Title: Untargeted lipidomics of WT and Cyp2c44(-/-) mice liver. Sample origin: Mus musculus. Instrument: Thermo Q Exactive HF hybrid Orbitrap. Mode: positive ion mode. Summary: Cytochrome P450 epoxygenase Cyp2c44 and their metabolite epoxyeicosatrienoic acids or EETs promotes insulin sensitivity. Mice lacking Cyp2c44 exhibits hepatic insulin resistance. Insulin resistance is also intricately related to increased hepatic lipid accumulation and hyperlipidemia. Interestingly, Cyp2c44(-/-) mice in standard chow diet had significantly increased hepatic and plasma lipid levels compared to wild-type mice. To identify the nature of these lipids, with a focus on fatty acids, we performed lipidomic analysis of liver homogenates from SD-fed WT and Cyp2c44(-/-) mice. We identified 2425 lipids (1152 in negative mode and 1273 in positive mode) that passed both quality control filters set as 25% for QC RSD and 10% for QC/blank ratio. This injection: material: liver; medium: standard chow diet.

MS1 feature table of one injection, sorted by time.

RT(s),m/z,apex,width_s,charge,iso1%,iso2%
427,480.314,5.0e6,4,-,-,-
427,407.315,4.7e6,4,1,25,-
427,704.486,4.1e6,3,1,43,-
427,467.334,3.0e6,5,-,-,-
427,640.515,3.0e6,6,1,47,-
427,596.525,3.0e6,11,1,38,-
427,400.342,2.9e6,3,-,-,-
427,738.472,2.3e6,3,-,-,-
427,732.518,2.2e6,5,-,-,-
427,300.290,2.2e6,5,-,-,-
427,614.537,2.0e6,11,-,-,-
427,584.525,1.9e6,25,-,-,-
427,451.282,1.7e6,4,-,-,-
427,461.324,1.6e6,7,-,-,-
427,645.471,1.6e6,4,-,-,-
427,670.453,1.5e6,16,-,-,-
427,828.578,1.5e6,4,-,-,-
427,722.476,1.4e6,8,-,-,-
427,395.277,1.4e6,5,-,-,-
427,555.441,1.4e6,11,-,-,-
427,339.141,1.3e6,4,-,-,-
427,408.222,1.3e6,7,-,-,-
427,460.363,1.3e6,11,-,-,-
427,627.425,1.3e6,14,-,-,-
427,562.432,1.3e6,3,-,-,-
427,654.566,1.2e6,16,-,-,-
427,786.532,1.2e6,5,-,-,-
427,684.542,1.2e6,10,-,-,-
427,659.416,1.1e6,8,-,-,-
427,652.444,1.0e6,12,-,-,-
427,500.395,1.0e6,10,-,-,-
427,778.540,1.0e6,6,-,-,-
427,607.476,9.9e5,8,-,-,-
427,702.474,9.6e5,6,-,-,-
427,385.184,9.5e5,3,-,-,-
427,381.188,9.3e5,4,-,-,-
427,516.389,9.1e5,10,-,-,-
427,696.579,8.8e5,15,-,-,-
427,488.395,8.7e5,5,-,-,-
427,413.266,5.6e6,3,-,-,-
